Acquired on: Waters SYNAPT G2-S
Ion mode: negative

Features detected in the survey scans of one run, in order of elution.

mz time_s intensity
788.693 601 2.2e2
768.698 601 2.1e2
690.824 601 1.9e2
233.155 601 1.3e2
367.284 604 3.6e2
308.913 604 3.4e2
236.961 604 2.9e2
684.748 604 2.5e2
664.819 604 1.4e2
323.219 609 1.2e3
275.026 609 1.8e2
200.858 613 1.4e3
128.929 613 1.1e3
101.934 613 8.7e2
145.924 613 5.7e2
134.061 613 4.0e2
808.836 613 3.1e2
605.869 613 2.5e2
364.858 613 2.5e2
233.971 613 2.3e2
476.839 613 2.1e2
184.863 613 2.1e2
201.859 617 5.5e2
141.924 617 3.9e2
442.895 617 3.9e2
460.864 617 3.1e2
820.701 617 2.0e2
800.712 617 1.5e2
333.135 621 1.3e3
212.910 621 6.1e2
500.835 621 4.0e2
668.765 621 3.1e2
418.883 621 2.2e2
773.793 621 2.0e2
794.695 621 1.6e2
578.781 625 3.4e2
558.795 625 2.7e2
796.710 625 2.5e2
275.886 625 1.8e2
485.876 625 1.7e2
696.765 625 1.6e2
782.738 629 4.5e2
622.847 629 3.6e2
365.137 629 3.0e2
138.020 629 2.6e2
265.904 632 6.9e2
348.884 632 6.4e2
154.947 632 4.6e2
570.825 632 3.5e2
814.781 632 2.8e2
280.896 632 2.6e2
610.813 637 6.7e2
510.881 637 5.0e2
814.770 637 4.5e2
662.827 637 3.5e2
408.851 637 1.9e2
448.816 637 1.9e2
674.855 637 1.7e2
584.795 641 4.3e2
516.822 641 4.0e2
409.310 645 1.2e3
244.974 645 6.0e2
356.160 645 4.7e2
340.202 645 3.8e2
121.029 645 2.8e2
537.887 649 2.8e2
814.686 649 2.6e2
197.991 649 2.4e2
170.944 653 5.9e2
788.755 653 5.8e2
225.955 653 3.0e2
806.731 653 3.0e2
832.743 653 3.0e2
774.781 653 2.6e2
796.749 653 1.9e2
826.796 653 1.9e2
757.820 653 1.7e2
626.785 657 4.5e2
338.865 657 3.5e2
250.964 657 3.2e2
453.923 657 2.4e2
125.929 657 2.2e2
746.700 657 1.9e2
848.714 660 3.2e2
183.011 660 2.3e2
196.021 660 2.3e2
754.720 660 1.7e2
444.890 660 1.7e2
724.870 660 1.4e2
806.743 665 3.3e2
596.839 665 3.2e2
181.975 665 2.7e2
758.817 665 2.3e2
521.908 665 2.1e2
792.856 665 1.9e2
350.891 665 1.4e2
574.767 669 1.6e2
840.780 673 7.2e2
402.909 673 3.9e2
842.780 673 3.5e2
237.034 673 3.4e2
280.910 673 3.1e2
586.800 673 3.0e2
172.958 673 2.5e2
364.866 673 2.5e2
278.970 673 2.2e2
670.763 673 1.9e2
558.799 677 3.2e2
705.809 677 2.9e2
600.773 677 2.0e2
307.192 677 1.9e2
768.703 677 1.7e2
836.750 677 1.7e2
137.024 677 1.7e2
756.814 681 1.1e3
196.947 681 5.2e2
432.858 681 4.6e2
220.954 681 3.7e2
538.881 681 3.6e2
654.788 681 2.3e2
606.869 681 2.3e2
165.042 681 2.0e2
167.974 681 1.9e2
804.747 685 3.1e2
326.904 685 2.8e2
832.794 685 1.6e2
340.863 685 1.1e2
830.747 688 4.9e2
333.923 688 3.1e2
792.764 688 2.6e2
360.971 688 2.3e2
353.198 688 1.8e2
476.841 688 1.8e2
794.712 693 3.3e2
296.888 693 2.6e2
810.684 693 1.8e2
766.760 693 1.8e2
518.818 693 1.3e2
704.804 697 1.3e3
381.230 697 9.6e2
453.927 697 2.3e2
622.846 701 3.1e2
212.908 701 2.7e2
144.045 701 2.2e2
848.719 705 3.2e2
802.727 705 2.4e2
333.934 705 2.4e2
569.831 705 2.2e2
790.761 709 6.8e2
196.024 709 4.9e2
690.820 709 2.7e2
621.844 709 2.5e2
544.817 709 2.2e2
840.719 709 1.9e2
584.797 713 5.3e2
558.800 713 5.0e2
312.171 713 3.9e2
670.766 713 3.1e2
256.903 713 3.0e2
179.054 713 2.8e2
408.850 713 2.2e2
843.775 713 1.9e2
197.991 713 1.8e2
738.748 716 4.2e2
364.865 716 4.1e2
418.875 716 2.8e2
836.692 716 2.6e2
737.766 716 1.9e2
689.833 721 4.3e2
726.725 721 3.9e2
470.891 721 3.0e2
644.758 725 3.3e2
818.736 725 2.0e2
172.941 725 1.9e2
637.812 725 1.6e2
501.844 725 1.5e2
823.754 725 1.5e2
844.744 725 1.4e2
849.730 725 1.4e2
181.976 729 2.8e2
297.154 729 1.8e2
101.942 729 1.5e2
360.969 729 1.4e2
828.773 733 1.6e2
389.161 737 6.5e2
486.868 737 5.1e2
138.020 737 4.9e2
209.079 737 4.2e2
340.864 737 2.3e2
386.938 737 2.3e2
578.865 737 1.7e2
838.684 737 1.5e2
157.012 741 7.6e2
271.064 741 4.4e2
491.360 741 3.2e2
327.123 741 2.6e2
768.703 741 2.1e2
166.982 741 1.8e2
652.792 744 8.5e2
722.773 744 5.2e2
